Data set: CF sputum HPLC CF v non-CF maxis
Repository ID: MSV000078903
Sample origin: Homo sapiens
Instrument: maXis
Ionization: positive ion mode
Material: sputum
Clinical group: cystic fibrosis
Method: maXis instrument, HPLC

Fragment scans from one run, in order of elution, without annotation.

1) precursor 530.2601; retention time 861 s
110.070	10
120.081	20
166.086	4
187.142	5
217.135	5
245.125	7
263.139	100
264.141	19
267.111	10
326.659	4
335.163	6
384.070	4
384.154	4
385.195	6
410.202	6
427.873	5
504.245	5
514.240	4

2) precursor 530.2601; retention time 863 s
110.071	10
120.080	12
217.134	8
239.112	5
263.139	100
264.141	19
265.142	5
267.107	10
336.837	4
410.205	6

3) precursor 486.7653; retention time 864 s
101.070	7
116.069	7
132.102	6
140.070	7
141.099	6
146.059	13
159.090	31
183.150	18
185.090	8
188.071	100
189.074	12
203.102	29
204.105	6
205.096	28
206.100	8
231.096	12
302.130	6
424.900	6

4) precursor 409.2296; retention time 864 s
101.071	30
110.072	14
118.085	48
120.079	25
129.105	21
136.076	14
142.122	16
145.098	100
155.077	16
161.086	16
173.092	41
181.074	14
201.086	14
203.102	16
227.100	14
257.122	14
269.121	13
336.689	29

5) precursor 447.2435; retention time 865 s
102.055	12
110.072	24
118.063	11
120.080	21
129.103	21
130.048	16
146.059	25
147.065	12
159.090	25
166.088	12
188.069	100
189.073	17
200.143	12
205.097	42
217.082	14
272.154	15
299.096	11
429.257	16

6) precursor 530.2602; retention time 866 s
110.070	10
120.081	7
245.127	4
263.139	100
264.142	15
267.110	5
393.856	5
410.204	4
442.877	6
504.253	6
504.750	6

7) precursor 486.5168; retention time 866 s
110.073	6
116.070	5
130.062	5
132.100	5
140.071	10
146.058	7
159.092	14
183.148	17
188.070	100
189.072	11
203.103	25
204.107	6
205.097	37
206.102	9
231.098	19
243.131	5
325.190	7
344.188	5

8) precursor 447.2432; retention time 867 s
120.078	31
129.101	19
133.060	15
136.075	14
147.067	16
159.092	30
170.062	15
183.152	14
187.086	16
188.071	100
189.075	16
205.097	38
215.143	15
229.128	17
244.097	19
272.157	18
273.132	14
415.223	16

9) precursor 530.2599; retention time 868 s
110.072	5
120.080	13
217.135	6
239.110	8
263.139	100
264.141	20
267.108	7
268.111	4
388.180	4
410.210	8
504.260	8

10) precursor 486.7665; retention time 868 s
101.074	10
116.072	13
118.069	7
129.101	12
140.069	11
146.058	16
159.091	29
160.093	7
173.090	7
173.129	7
183.149	7
185.091	8
188.070	100
189.075	18
203.101	33
205.096	42
211.144	9
231.095	22

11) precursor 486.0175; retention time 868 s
101.070	17
102.055	12
129.101	14
140.066	10
141.101	9
146.058	23
159.091	27
168.067	9
173.127	11
183.149	18
185.095	9
188.070	100
189.073	12
203.101	39
205.097	32
230.113	14
231.097	26
325.184	11

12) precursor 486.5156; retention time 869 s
101.071	12
110.070	16
116.069	16
120.081	15
132.098	11
146.058	15
159.092	27
183.149	39
188.070	100
189.075	15
203.103	30
205.096	44
206.102	13
217.112	11
231.097	52
237.090	11
318.174	15
355.165	13

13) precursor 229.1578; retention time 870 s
95.071	10
99.969	9
100.113	35
101.105	9
101.966	11
110.071	16
111.963	8
116.002	8
116.070	100
117.981	10
129.102	48
130.109	15
152.074	10
154.145	9
164.131	9
170.057	9
188.068	10
209.924	10

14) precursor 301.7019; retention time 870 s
110.073	14
115.085	22
120.079	18
128.107	21
129.103	29
130.086	25
132.102	14
143.117	14
147.112	57
155.116	11
157.138	12
173.127	100
185.128	45
189.121	18
201.123	21
225.159	16
256.173	11
260.197	36

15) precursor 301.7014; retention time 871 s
110.022	11
110.071	14
115.088	14
128.109	36
129.101	44
130.086	45
143.081	27
147.113	65
157.135	20
173.128	100
174.132	25
185.131	10
201.124	13
240.135	11
242.186	10
256.168	11
260.195	36
261.202	15

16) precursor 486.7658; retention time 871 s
102.056	14
110.068	16
129.103	24
132.079	16
132.106	16
146.056	14
159.091	22
173.090	16
183.150	15
187.106	15
188.070	100
189.073	14
201.123	17
205.099	70
206.103	20
226.156	15
229.119	24
229.152	24

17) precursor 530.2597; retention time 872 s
110.072	6
120.081	12
129.105	6
217.132	6
239.116	7
263.138	100
264.141	19
267.107	12
393.853	4
410.206	7
504.250	5
504.742	7

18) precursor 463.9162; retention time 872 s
102.055	21
110.070	53
120.081	16
157.061	16
199.076	16
215.139	100
216.098	66
216.146	20
226.081	18
244.092	31
257.138	28
267.114	20
276.150	19
306.674	20
354.171	55
354.671	29
396.148	21
454.238	31

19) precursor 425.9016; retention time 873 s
110.070	74
129.102	42
133.064	18
215.139	100
227.104	20
267.109	47
273.198	18
274.157	17
334.187	23
352.198	28
354.168	25
356.142	35
378.138	24
381.224	79
382.221	17
396.150	27
399.231	58
424.139	27

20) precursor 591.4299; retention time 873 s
54.035	5
116.070	11
116.106	46
120.082	10
130.048	5
157.067	5
158.117	100
159.118	14
186.147	10
199.110	6
217.081	10
222.120	7
227.104	8
229.118	7
323.071	5
398.290	13
434.312	13
591.423	51

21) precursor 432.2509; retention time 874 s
114.094	16
118.086	40
120.080	15
129.102	33
130.108	14
133.058	12
159.112	100
182.127	18
183.113	50
184.119	17
187.106	20
207.109	19
225.098	12
228.135	96
229.120	50
246.147	16
271.148	14
380.246	12

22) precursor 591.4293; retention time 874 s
116.071	19
116.107	59
129.100	15
132.095	10
147.115	11
158.117	100
166.085	13
181.105	10
187.123	11
195.090	10
211.067	10
227.106	11
306.143	11
332.168	15
344.182	18
434.311	13
573.416	15
591.421	65

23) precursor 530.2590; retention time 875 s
110.072	9
120.081	11
136.075	6
166.087	5
171.115	4
197.126	4
245.132	5
263.139	100
264.142	22
267.106	12
270.147	5
288.152	4
393.852	7
395.193	7
403.751	5
410.208	11
488.273	4
504.252	5

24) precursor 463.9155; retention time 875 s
110.072	24
116.068	8
129.102	12
185.056	12
187.108	9
199.070	10
215.138	100
216.095	29
216.142	9
226.156	11
238.117	10
239.117	10
257.141	13
267.113	13
354.173	10
354.675	12
378.131	12
454.237	18

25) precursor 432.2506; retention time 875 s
101.070	24
110.071	23
118.085	20
124.088	11
129.103	19
130.086	11
145.059	16
159.085	12
159.112	100
160.115	13
183.113	39
187.105	11
197.107	13
207.109	18
228.134	96
229.116	39
246.146	13
248.142	11

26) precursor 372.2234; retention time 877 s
102.055	20
118.084	11
120.081	16
129.102	63
130.104	14
136.076	15
157.104	9
169.095	10
173.128	100
174.132	12
186.123	17
187.124	9
201.122	34
215.132	10
229.153	56
240.135	9
297.152	19
357.249	11

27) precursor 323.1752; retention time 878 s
95.061	7
103.052	5
110.072	12
113.071	64
115.086	9
120.081	100
121.083	8
129.099	7
130.067	6
131.051	6
136.073	7
140.087	4
146.060	12
166.085	37
167.085	7
200.109	5
243.112	13
260.135	9

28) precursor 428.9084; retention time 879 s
118.086	17
120.081	23
129.102	56
131.118	33
133.061	63
166.084	21
200.100	24
201.125	39
214.154	17
215.137	17
217.084	19
225.123	20
242.149	100
243.155	19
292.164	24
313.187	55
317.183	22
381.221	19

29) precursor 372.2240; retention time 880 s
102.056	15
120.083	14
129.101	100
130.103	11
132.106	11
141.101	13
155.077	10
167.091	10
173.128	83
174.129	13
201.127	22
229.155	53
240.136	16
255.143	13
258.142	15
297.152	10
298.147	9
315.163	13

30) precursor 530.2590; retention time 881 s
110.073	5
118.089	7
120.081	11
121.085	7
129.101	6
167.092	6
173.093	6
205.109	5
217.135	10
225.093	6
229.152	6
239.112	6
263.139	100
264.139	12
267.112	8
410.212	6
411.207	9
419.213	7

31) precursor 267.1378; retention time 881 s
103.054	12
104.061	4
105.070	9
111.094	6
112.853	6
120.080	100
129.103	4
131.050	11
133.097	6
137.104	5
146.058	12
160.111	11
177.103	5
182.099	5
186.088	6
197.165	5
206.125	5
209.130	4

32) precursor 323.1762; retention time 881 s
103.054	9
110.069	14
111.077	8
112.090	6
113.070	37
114.076	7
120.082	100
121.085	16
129.102	16
130.063	11
136.075	6
141.067	9
149.060	10
156.076	10
166.085	29
167.092	9
243.110	11
277.126	6

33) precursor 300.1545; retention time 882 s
110.070	16
112.087	11
115.088	8
119.049	37
120.080	59
121.085	14
123.043	13
136.076	100
138.065	10
147.044	14
165.053	19
172.109	16
182.081	33
184.109	8
197.103	91
198.108	18
214.129	84
226.130	17

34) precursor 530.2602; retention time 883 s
110.070	12
120.078	10
136.074	7
138.068	6
217.133	7
229.153	9
230.136	6
239.111	8
263.139	100
264.143	23
265.132	8
266.156	6
267.105	10
286.138	7
290.168	7
410.198	6
460.908	6
470.234	6

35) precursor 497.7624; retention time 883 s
129.102	11
130.049	13
146.063	24
159.093	40
166.081	12
183.146	17
187.108	26
187.145	13
188.071	100
189.072	16
202.081	12
205.096	65
213.120	13
243.139	11
288.155	14
293.174	19
383.198	11
482.575	11

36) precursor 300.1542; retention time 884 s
112.087	25
113.074	9
119.048	21
120.080	71
121.085	10
123.044	29
136.076	100
137.078	22
155.083	13
165.055	34
171.122	12
172.107	10
182.081	31
197.103	71
198.106	11
214.129	56
215.129	14
226.131	15

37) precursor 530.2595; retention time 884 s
110.072	24
120.080	39
129.103	11
165.057	12
217.134	20
229.156	8
230.155	10
239.106	10
240.137	11
246.147	8
263.140	100
264.142	24
267.105	17
267.135	9
296.162	11
321.170	10
410.211	15
434.230	10

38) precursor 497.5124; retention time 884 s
130.066	10
136.077	12
146.059	13
159.091	20
169.058	10
183.150	13
187.108	51
188.070	100
189.074	19
197.129	10
205.096	44
206.099	11
213.163	22
240.131	10
249.157	12
288.154	17
293.168	10
314.206	16

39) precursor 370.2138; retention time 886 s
110.071	42
116.072	13
118.088	16
120.081	35
121.082	14
129.102	32
136.079	17
157.136	12
173.129	18
186.083	13
186.126	13
187.103	12
187.144	100
197.126	17
209.102	20
215.140	36
227.116	50
229.156	14

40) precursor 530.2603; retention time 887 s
102.056	12
110.073	17
120.084	11
129.103	10
182.082	12
186.131	11
215.139	8
217.125	14
230.111	9
245.131	12
246.131	7
263.139	100
264.143	12
267.108	17
272.154	8
273.129	13
274.123	7
410.214	18

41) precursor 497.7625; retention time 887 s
159.093	13
181.093	7
183.149	7
187.108	100
188.072	52
188.108	14
189.072	8
199.107	11
205.097	29
213.160	33
240.139	7
270.141	7
288.156	38
288.196	9
298.847	6
367.230	6
369.184	7
482.293	23

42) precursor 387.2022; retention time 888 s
102.055	27
115.086	17
120.080	53
129.102	72
130.065	21
132.080	30
132.102	28
136.076	40
159.092	37
160.100	20
166.087	16
170.060	100
173.127	17
175.118	16
201.119	16
215.140	18
231.099	27
243.134	32

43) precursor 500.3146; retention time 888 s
110.068	11
129.102	16
146.058	9
181.094	11
185.165	20
187.108	100
188.070	27
188.112	12
189.071	11
195.111	8
201.122	8
213.161	22
235.121	8
243.127	10
270.176	8
288.154	14
298.139	14
383.230	11

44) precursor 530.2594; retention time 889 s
110.072	32
120.081	20
132.103	12
136.074	13
167.080	16
187.147	13
217.116	32
217.136	31
229.120	14
263.138	100
264.142	39
267.111	20
270.107	14
272.163	13
293.112	18
300.147	15
316.122	15
381.137	14

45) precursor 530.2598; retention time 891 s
110.073	23
118.087	11
120.080	28
129.103	14
136.078	18
159.113	12
187.103	11
188.072	21
215.134	11
239.106	16
263.140	100
264.136	12
265.121	32
267.113	29
293.115	26
300.190	12
316.140	15
433.875	14

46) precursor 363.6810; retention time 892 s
93.073	8
102.054	8
110.071	28
113.071	12
120.081	100
121.083	19
129.102	15
132.105	6
155.092	9
156.077	7
166.084	12
173.097	9
231.114	9
275.127	7
340.187	6
355.681	8
359.184	7
360.188	6

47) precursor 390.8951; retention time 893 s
102.056	15
104.051	11
116.069	9
120.065	67
120.081	22
124.088	15
129.102	100
136.075	13
148.113	16
157.098	9
183.150	10
201.123	11
215.134	9
245.126	13
246.135	19
274.155	18
292.166	18
322.184	9

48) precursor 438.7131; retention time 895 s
110.072	25
113.072	11
119.049	22
120.081	82
121.085	15
123.044	18
129.103	32
136.075	100
137.077	19
155.089	10
165.054	78
182.080	85
183.084	11
217.134	23
231.117	13
258.107	11
267.107	29
433.210	11

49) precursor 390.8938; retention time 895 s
102.053	33
110.072	25
120.064	35
120.080	19
125.088	11
125.104	13
129.102	100
130.087	11
130.105	19
136.075	54
226.116	12
245.105	10
247.150	23
249.151	11
253.135	10
274.151	11
313.191	13
317.189	16

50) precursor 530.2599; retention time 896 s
110.073	11
120.082	13
121.087	11
136.074	23
166.086	11
171.117	11
187.145	13
188.070	13
205.097	15
215.140	13
243.138	13
258.138	11
263.140	100
264.143	20
395.197	21
402.199	13
410.210	11
456.756	10

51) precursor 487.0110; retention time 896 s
116.072	11
120.077	10
129.104	18
136.073	20
159.090	25
159.113	9
182.080	11
187.092	9
188.070	100
189.073	11
205.097	45
229.123	8
229.154	32
241.078	10
248.139	9
258.111	10
263.140	8
355.162	12

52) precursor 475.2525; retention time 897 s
101.070	10
120.081	11
129.101	17
132.106	12
136.076	14
159.092	17
183.149	14
187.107	11
188.071	100
189.073	18
205.098	42
206.100	11
229.155	11
233.144	12
244.159	11
245.072	10
249.157	46
452.225	13

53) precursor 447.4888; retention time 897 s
110.073	37
120.079	34
129.101	38
132.079	27
136.076	32
146.059	31
159.091	37
182.083	29
188.071	100
189.074	32
201.126	28
203.142	32
205.097	24
215.137	30
217.084	29
229.119	26
245.076	38
249.155	25

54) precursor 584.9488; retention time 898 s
116.071	15
120.080	26
123.040	11
129.099	16
136.076	35
165.052	34
182.081	100
217.131	39
219.129	10
228.142	14
245.126	21
329.148	22
332.183	10
336.827	11
393.144	10
426.203	55
427.205	12
504.245	11

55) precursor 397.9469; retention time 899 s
103.056	6
110.072	69
113.070	16
118.088	7
120.080	100
121.084	8
129.103	16
166.087	12
173.089	6
187.140	7
215.140	7
229.153	18
239.116	11
267.107	15
321.164	6
321.675	6
326.164	6
395.205	7

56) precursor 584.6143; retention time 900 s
116.073	14
120.083	10
136.077	15
165.054	15
168.095	7
173.128	11
182.081	100
183.086	9
217.134	13
219.126	8
229.155	10
245.127	15
263.141	13
329.148	17
335.161	11
395.204	10
426.202	24
427.209	12

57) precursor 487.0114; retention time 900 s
120.080	17
129.100	8
130.065	8
146.055	8
155.082	11
159.091	8
183.151	12
188.070	100
189.073	14
197.129	8
205.096	26
206.101	13
215.141	9
216.140	9
226.118	9
229.120	8
229.158	8
483.223	9

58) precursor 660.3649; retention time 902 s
155.080	15
215.140	9
226.113	9
238.116	11
251.105	9
256.129	32
268.127	11
297.157	10
318.207	9
325.155	10
327.199	13
337.186	24
355.199	25
426.199	9
444.211	10
454.266	17
472.274	100
473.282	39

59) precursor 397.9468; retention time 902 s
103.055	19
110.072	65
113.071	13
120.081	100
121.084	17
129.103	32
136.080	16
143.118	29
157.134	13
226.115	10
231.113	15
239.111	20
249.098	17
249.157	15
258.132	16
263.138	13
267.108	47
286.150	12

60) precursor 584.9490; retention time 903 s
110.073	15
116.070	21
120.081	14
136.076	36
165.053	25
182.080	100
217.081	15
217.134	25
240.137	10
245.125	25
258.160	12
267.106	22
329.146	29
343.191	10
426.202	29
427.205	12
436.866	10
442.887	17

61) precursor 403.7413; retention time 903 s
110.071	10
113.073	12
114.057	16
115.086	8
118.086	14
120.081	88
121.085	8
129.101	19
136.076	12
143.116	24
165.053	14
166.086	100
167.090	12
197.129	12
200.145	16
215.137	12
235.119	12
269.113	9

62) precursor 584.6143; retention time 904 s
110.073	20
120.080	22
136.076	55
165.054	38
182.082	100
203.105	14
215.142	11
217.133	18
218.135	12
245.131	32
329.150	28
330.158	11
393.850	16
413.198	11
417.163	11
426.198	33
427.205	13
457.849	10

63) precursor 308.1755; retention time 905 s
112.089	12
115.088	11
119.048	19
120.082	16
123.045	18
129.103	25
136.076	100
137.077	13
165.057	28
173.126	14
187.106	21
195.090	11
201.124	33
202.126	11
215.097	11
234.121	10
253.164	18
299.705	12

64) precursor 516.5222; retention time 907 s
101.071	6
120.080	15
146.060	6
159.092	18
160.095	5
183.150	9
184.150	4
187.088	4
188.071	100
189.074	14
205.096	40
206.103	8
229.155	6
243.133	5
258.106	5
276.132	6
318.175	5
370.124	5

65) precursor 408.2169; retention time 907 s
110.071	10
120.080	12
130.105	8
132.080	12
132.100	9
136.073	9
146.060	28
159.091	39
170.062	7
188.070	100
189.073	14
205.097	20
215.137	8
235.117	13
255.109	11
272.132	9
367.196	13
367.693	8

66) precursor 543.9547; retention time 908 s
120.080	10
132.079	6
143.117	8
159.092	21
171.111	5
183.149	17
184.152	7
187.087	6
188.071	100
189.073	10
205.097	74
206.100	11
211.144	20
227.111	8
329.179	6
405.869	8
406.206	10
415.234	8

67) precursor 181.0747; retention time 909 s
74.030	7
91.053	7
94.945	7
96.054	8
97.060	7
102.047	9
103.053	18
105.033	7
119.074	9
120.082	20
124.050	100
125.055	29
133.975	8
142.057	8
145.073	8
149.044	8
159.036	9
163.058	5

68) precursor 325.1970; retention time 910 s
112.087	27
113.071	15
114.053	30
120.081	100
121.084	20
157.110	14
166.085	49
167.089	11
183.146	21
211.147	9
225.170	32
242.199	20
243.188	9
253.170	19
270.195	14
299.216	14
309.203	9
310.184	10

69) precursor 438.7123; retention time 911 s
110.072	33
113.070	8
119.049	11
120.081	87
121.084	9
123.044	16
129.103	11
136.076	100
147.043	11
165.054	59
166.060	12
182.081	52
217.133	19
231.110	11
239.115	11
267.110	17
351.168	9
393.850	8

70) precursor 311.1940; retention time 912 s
110.071	70
111.074	22
120.080	16
129.103	34
138.066	27
141.098	22
157.133	51
162.102	36
166.061	62
181.110	29
207.122	40
209.104	48
217.123	19
235.118	100
237.098	17
287.155	16
304.178	22
306.162	27

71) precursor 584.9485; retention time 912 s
110.074	14
120.081	21
131.082	21
136.075	48
141.102	10
165.055	13
182.053	10
182.081	100
215.134	10
217.133	27
218.137	14
245.129	18
267.110	11
329.142	21
426.201	46
427.207	13
437.186	10
447.209	13

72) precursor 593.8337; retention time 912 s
102.053	21
118.087	25
129.101	30
184.103	12
229.118	100
230.120	15
247.128	68
248.128	16
357.176	17
358.170	13
375.186	14
406.738	15
461.753	13
476.216	13
483.324	29
521.786	13
535.282	21
593.826	17

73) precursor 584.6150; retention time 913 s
116.071	18
120.081	16
129.101	16
136.076	35
182.080	100
183.084	25
184.090	14
203.104	26
215.139	22
217.134	23
218.132	13
229.120	16
245.126	29
267.114	15
279.136	17
329.143	16
426.204	37
427.215	16

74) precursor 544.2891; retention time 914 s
65.049	9
118.086	12
120.081	13
130.063	11
159.091	27
183.148	15
187.107	12
188.070	100
189.073	24
199.178	13
203.102	18
205.096	62
206.098	10
215.137	13
272.161	27
369.208	10
371.221	11
415.235	13
